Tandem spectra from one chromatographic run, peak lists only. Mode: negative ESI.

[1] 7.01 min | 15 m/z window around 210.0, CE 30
Big peaks (20-100%): [144.01, 168.96, 180.96, 181.97, 182.98, 197.99, 204.03]
Mid-size peaks (5-20%): [102.99, 130.98, 134.96, 152.97, 162.95, 182.96, 207.01]

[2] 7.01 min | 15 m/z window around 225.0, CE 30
Big peaks (20-100%): [130.98, 166.99, 178.93, 180.96, 194.98, 196.94, 196.99]
Mid-size peaks (5-20%): [132.98, 146.96, 148.97, 152.97, 188.97, 195.98, 196.98]

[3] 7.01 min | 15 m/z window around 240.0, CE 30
Big peaks (20-100%): [102.99, 117.00, 130.98, 132.98, 146.96, 174.96, 174.99, 178.93, 188.97, 196.94, 202.99, 209.00, 210.96, 216.97]

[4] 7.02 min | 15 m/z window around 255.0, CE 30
Big peaks (20-100%): [102.99, 117.00, 130.98, 255.23]
Mid-size peaks (5-20%): [120.95, 131.98, 132.98, 145.00, 146.96, 158.98, 188.97, 202.99, 214.99, 230.98]

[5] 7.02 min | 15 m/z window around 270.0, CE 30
Big peaks (20-100%): [102.99, 117.00, 118.96, 130.98, 132.98, 146.96, 158.98, 160.98, 174.96]
Mid-size peaks (5-20%): [61.99, 96.96, 131.98, 220.93, 248.92]

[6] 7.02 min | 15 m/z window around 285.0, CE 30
Big peaks (20-100%): [283.26, 284.27]
Mid-size peaks (5-20%): [130.98, 146.96, 174.95]
Small peaks (0-5%): [118.96, 132.98, 158.98, 160.98, 285.27]

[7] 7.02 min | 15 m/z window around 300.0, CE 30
Big peaks (20-100%): [146.96, 174.95]
Mid-size peaks (5-20%): [118.96]
Small peaks (0-5%): [175.96, 220.93, 266.93, 297.15]

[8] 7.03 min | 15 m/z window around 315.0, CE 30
Big peaks (20-100%): [146.96, 183.01, 311.17]
Mid-size peaks (5-20%): [57.03, 61.99, 150.95, 174.95, 178.95, 184.02, 220.93, 236.91, 264.90, 312.17, 313.17]

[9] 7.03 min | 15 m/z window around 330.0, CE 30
Big peaks (20-100%): [74.99, 183.01, 325.18, 327.31, 328.31, 329.29]
Mid-size peaks (5-20%): [87.01, 93.00, 184.02, 295.25, 311.28, 313.26, 326.19, 330.29]

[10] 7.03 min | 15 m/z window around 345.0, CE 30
Big peaks (20-100%): [146.96, 183.01, 220.93, 283.26, 310.92, 311.28, 339.20, 339.33, 340.20, 343.30, 344.31]
Mid-size peaks (5-20%): [130.98, 266.93, 324.94]

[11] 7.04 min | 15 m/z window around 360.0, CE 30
Big peaks (20-100%): [118.96, 130.98, 132.98, 146.96, 174.95, 180.96, 209.00, 220.93, 266.93, 278.92, 310.92, 334.91]
Mid-size peaks (5-20%): [160.98, 234.94]

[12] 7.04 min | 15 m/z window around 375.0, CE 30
Big peaks (20-100%): [130.98, 146.96, 174.95, 210.07, 264.90, 278.92]
Mid-size peaks (5-20%): [102.99, 118.96, 132.98, 216.97, 236.90, 306.91, 334.91, 373.18]

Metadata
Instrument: Thermo Q Exactive Orbitrap
Preparation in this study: His6-tagged bait purified on Ni-NTA magnetic beads, size-exclusion cleanup, ligands released in 80% methanol; C18 reversed-phase LC, Q Exactive Orbitrap, positive and negative full MS 50-1000 m/z at 70,000 resolution.
Run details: method: negative ion mode, C18 reversed phase; material: small molecule standard mixes; run type: standard; chromatography: Reversed phase; Thermo Hypersil GOLD aQ C18 (100 x 2.1mm,1.9um); pulldowngroup: standards
Dataset: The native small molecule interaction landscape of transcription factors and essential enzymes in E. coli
